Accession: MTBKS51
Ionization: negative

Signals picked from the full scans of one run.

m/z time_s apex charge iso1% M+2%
133.049 122 2.5e1 - - -
685.182 123 6.6e1 1 37 -
186.025 123 1.5e1 - - -
115.921 124 6.1e0 - - -
646.180 126 2.9e1 - - -
161.043 127 1.3e1 - - -
183.015 127 1.2e1 - - -
665.062 127 1.5e1 - - -
116.929 129 2.6e1 - - -
162.889 129 8.1e0 - - -
565.054 131 2.0e1 - - -
152.900 131 1.4e1 - - -
663.091 131 6.1e0 - - -
161.047 132 1.3e1 - - -
122.024 132 6.5e0 - - -
303.072 133 4.5e1 - - -
190.931 133 6.1e0 - - -
613.149 133 1.4e1 - - -
500.138 134 6.7e1 - - -
664.053 135 1.2e1 - - -
509.043 135 1.3e1 - - -
509.064 136 2.8e1 - - -
629.177 136 8.1e0 - - -
510.044 136 7.1e0 - - -
183.016 136 1.7e1 - - -
132.868 136 7.1e0 - - -
643.110 137 2.9e1 - - -
309.116 138 3.5e1 - - -
432.069 139 9.1e0 - - -
359.996 139 6.1e0 - - -
589.023 140 5.5e1 - - -
147.064 140 3.9e1 - - -
558.096 140 1.0e1 - - -
102.950 141 1.8e1 - - -
103.918 141 1.0e1 - - -
348.085 143 1.4e1 - - -
160.895 144 1.0e1 - - -
483.058 144 3.0e1 - - -
180.066 144 2.0e1 - - -
367.068 145 1.7e1 - - -
163.042 145 4.4e1 - - -
208.062 146 5.3e1 - - -
306.085 147 7.1e0 - - -
102.948 147 1.4e1 - - -
162.984 147 9.1e0 - - -
401.986 148 2.8e1 - - -
183.012 149 1.7e1 - - -
116.928 151 2.3e1 - - -
102.950 152 1.9e1 - - -
125.023 152 9.1e0 - - -
160.886 152 6.9e0 - - -
374.052 153 4.3e1 - - -
164.071 154 6.0e1 - - -
147.043 154 2.8e1 - - -
315.961 154 1.2e1 - - -
170.839 154 7.1e0 - - -
122.026 154 1.3e1 - - -
265.953 154 1.1e1 - - -
561.947 154 8.1e0 - - -
206.974 154 6.1e0 - - -
504.949 155 6.1e1 - - -
493.017 155 3.2e1 - - -
465.047 155 2.6e1 - - -
345.922 155 1.1e1 - - -
424.026 155 5.0e1 - - -
404.022 155 8.1e0 - - -
358.031 156 1.4e1 - - -
536.103 157 7.1e0 - - -
102.947 158 1.9e1 - - -
156.064 158 1.5e1 - - -
152.898 158 8.6e0 - - -
114.055 159 2.4e1 - - -
156.069 159 2.1e1 - - -
132.867 159 1.0e1 - - -
833.285 160 8.1e0 - - -
392.004 161 3.6e1 - - -
263.019 161 6.8e0 - - -
206.966 161 6.8e0 - - -
421.139 163 2.8e1 - - -
117.929 163 6.1e0 - - -
115.919 164 6.1e0 - - -
165.903 164 6.1e0 - - -
102.950 165 2.2e1 - - -
146.938 166 8.1e0 - - -
116.926 166 2.4e1 - - -
514.203 167 2.0e1 - - -
161.081 169 5.7e1 - - -
555.175 171 1.3e1 - - -
957.176 172 4.7e1 - - -
575.007 172 2.2e1 - - -
186.864 172 1.3e1 - - -
413.012 172 1.1e1 - - -
446.079 173 5.8e1 1 25 -
115.922 173 8.1e0 - - -
183.017 174 1.2e1 - - -
118.999 175 6.1e0 - - -
137.011 176 4.6e1 - - -
134.988 176 7.5e0 - - -
463.052 177 2.1e1 - - -
568.071 177 1.3e1 - - -
217.855 177 7.1e0 - - -
102.949 178 1.8e1 - - -
780.112 178 1.7e1 - - -
218.868 178 8.1e0 - - -
783.140 178 7.1e0 - - -
611.134 179 2.0e1 - - -
103.921 179 6.1e0 - - -
134.866 179 1.1e1 - - -
117.935 179 6.1e0 - - -
730.190 179 6.1e0 - - -
158.976 180 2.2e1 - - -
253.922 180 1.3e1 - - -
159.902 180 6.1e0 - - -
612.137 180 6.1e0 - - -
117.930 181 7.9e0 - - -
173.872 181 1.0e1 - - -
162.982 182 6.1e0 - - -
405.139 183 1.4e1 - - -
162.986 183 7.1e0 - - -
156.892 183 6.2e0 - - -
102.951 183 2.2e1 - - -
183.014 183 1.9e1 - - -
100.926 184 7.1e0 - - -
408.045 185 2.0e1 - - -
103.918 185 1.0e1 - - -
173.869 186 7.1e0 - - -
132.868 186 7.1e0 - - -
172.834 187 1.3e1 - - -
145.929 187 8.1e0 - - -
306.076 187 1.9e1 - - -
136.868 187 7.1e0 - - -
424.039 188 2.2e1 - - -
565.063 189 7.3e0 - - -
325.138 189 2.0e1 - - -
413.040 189 1.1e1 - - -
101.018 189 8.1e0 - - -
654.156 190 2.1e1 - - -
115.919 190 8.1e0 - - -
117.925 190 6.7e0 - - -
102.952 191 1.6e1 - - -
429.978 192 6.9e1 - - -
152.008 192 6.4e1 - - -
108.021 192 3.5e1 - - -
409.924 192 2.3e1 - - -
109.029 193 2.6e1 - - -
401.032 193 1.8e1 - - -
151.044 193 8.0e0 - - -
137.008 194 4.6e1 - - -
179.041 194 6.1e0 - - -
179.049 195 7.1e0 - - -
193.047 195 1.3e1 - - -
103.923 195 1.2e1 - - -
145.935 195 8.1e0 - - -
443.202 197 1.5e1 - - -
180.071 198 6.1e0 - - -
134.990 198 5.8e0 - - -
162.983 198 7.1e0 - - -
168.830 199 1.4e1 - - -
654.163 200 3.8e1 - - -
117.931 200 9.1e0 - - -
627.967 201 2.7e1 - - -
1503.295 202 3.7e1 - - -
1012.175 202 2.1e1 - - -
352.032 202 1.7e1 - - -
1138.085 202 6.0e1 - - -
1036.129 202 5.5e1 1 46 -
1047.116 202 4.5e1 - - -
1031.262 202 2.5e1 - - -
644.978 202 2.3e1 - - -
642.986 203 6.3e1 - - -
593.025 203 4.8e1 - - -
576.058 203 3.1e1 - - -
652.007 203 2.9e1 - - -
1091.059 203 4.3e1 - - -
974.157 203 3.0e1 - - -
205.046 203 2.2e1 - - -
194.929 203 1.9e1 - - -
1491.195 204 5.3e1 - - -
1093.048 204 3.4e1 - - -
933.081 204 3.0e1 - - -
740.943 204 2.5e1 - - -
529.006 204 2.2e1 - - -
494.302 204 8.1e0 - - -
919.072 204 5.1e1 - - -
116.928 204 3.1e1 - - -
179.883 204 2.8e1 - - -
966.103 204 2.5e1 - - -
624.146 204 2.2e1 - - -
226.879 204 2.1e1 - - -
168.891 204 1.4e1 - - -
614.021 204 1.1e1 - - -
477.046 205 4.4e1 - - -
545.011 205 4.3e1 - - -
517.985 205 3.2e1 - - -
593.009 205 2.8e1 - - -
541.972 205 2.7e1 - - -
345.913 205 2.7e1 - - -
247.845 205 2.0e1 - - -
227.021 205 1.5e1 - - -
562.067 205 1.5e1 - - -
